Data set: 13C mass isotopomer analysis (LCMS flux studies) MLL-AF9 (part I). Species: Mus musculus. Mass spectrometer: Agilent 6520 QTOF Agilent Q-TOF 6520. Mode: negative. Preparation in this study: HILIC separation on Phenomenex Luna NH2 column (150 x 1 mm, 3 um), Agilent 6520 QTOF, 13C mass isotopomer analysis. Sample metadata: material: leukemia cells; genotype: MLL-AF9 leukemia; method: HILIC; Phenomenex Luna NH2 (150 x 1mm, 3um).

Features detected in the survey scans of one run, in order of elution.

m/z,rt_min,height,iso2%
389.124,17.32,1.5e3,-
308.078,17.32,1.3e3,-
620.018,17.34,3.5e3,-
329.092,17.34,2.2e3,-
780.023,17.34,1.7e3,-
672.221,17.34,1.5e3,-
249.034,17.35,4.4e3,-
531.277,17.35,1.3e3,-
317.096,17.37,1.8e3,-
304.066,17.37,1.6e3,-
652.305,17.37,1.5e3,-
210.929,17.39,1.8e3,-
327.030,17.39,1.5e3,-
372.134,17.39,1.4e3,-
330.081,17.40,1.5e3,-
379.909,17.40,1.3e3,-
316.061,17.40,1.2e3,-
871.407,17.42,2.1e3,19
261.057,17.42,1.6e3,-
390.128,17.42,1.4e3,-
308.076,17.42,1.4e3,-
304.063,17.42,1.3e3,-
388.130,17.44,2.5e3,-
444.238,17.44,1.6e3,-
435.198,17.44,1.5e3,-
474.227,17.44,1.2e3,-
193.031,17.45,1.7e3,-
460.227,17.45,1.5e3,-
198.959,17.45,1.3e3,-
249.034,17.47,4.4e3,-
152.986,17.47,2.6e3,-
489.273,17.47,2.4e3,-
329.921,17.47,2.3e3,-
636.245,17.49,2.3e3,-
173.004,17.49,2.3e3,-
617.238,17.49,1.8e3,-
276.049,17.49,1.4e3,-
444.132,17.49,1.3e3,-
184.985,17.50,2.6e3,-
129.019,17.50,2.2e3,-
186.990,17.52,1.4e3,-
499.277,17.54,1.4e3,-
399.055,17.54,1.2e3,-
175.042,17.55,4.0e3,-
358.154,17.55,1.8e3,-
389.119,17.55,1.6e3,-
110.897,17.55,1.5e3,-
479.297,17.55,1.4e3,-
437.288,17.55,1.3e3,-
374.142,17.55,1.2e3,-
271.156,17.57,2.4e3,-
664.323,17.57,1.4e3,-
327.033,17.59,1.6e3,-
235.180,17.59,1.5e3,-
234.922,17.59,1.4e3,-
311.912,17.62,1.2e3,-
272.091,17.62,1.2e3,-
517.270,17.64,1.9e3,-
519.267,17.64,1.3e3,-
446.232,17.65,1.2e3,-
360.141,17.65,1.2e3,-
470.255,17.67,4.5e3,-
475.940,17.67,3.0e3,-
439.965,17.67,1.6e3,-
401.023,17.67,1.3e3,-
477.937,17.67,1.3e3,-
197.807,17.69,2.2e3,-
404.016,17.69,1.7e3,-
170.996,17.70,3.1e3,-
503.272,17.70,2.6e3,-
330.077,17.70,1.6e3,-
502.249,17.70,1.6e3,-
276.048,17.70,1.3e3,-
168.990,17.72,4.2e3,-
389.124,17.72,1.9e3,-
248.043,17.72,1.5e3,-
663.345,17.72,1.3e3,-
136.936,17.74,2.0e3,-
210.933,17.74,1.9e3,-
423.095,17.74,1.6e3,-
488.271,17.74,1.6e3,-
234.922,17.74,1.3e3,-
401.196,17.74,1.3e3,-
422.107,17.74,1.3e3,-
527.277,17.75,1.5e3,-
440.130,17.77,4.2e3,-
325.031,17.77,3.7e3,-
289.094,17.77,1.2e3,-
175.044,17.79,3.7e3,-
472.248,17.79,2.5e3,-
317.096,17.79,1.6e3,-
417.184,17.79,1.2e3,-
719.307,17.80,5.5e3,-
415.176,17.80,1.7e3,-
488.263,17.80,1.5e3,-
372.136,17.80,1.3e3,-
719.056,17.82,5.6e3,-
718.807,17.82,3.4e3,-
958.742,17.84,2.1e3,-
128.034,17.84,1.3e3,-
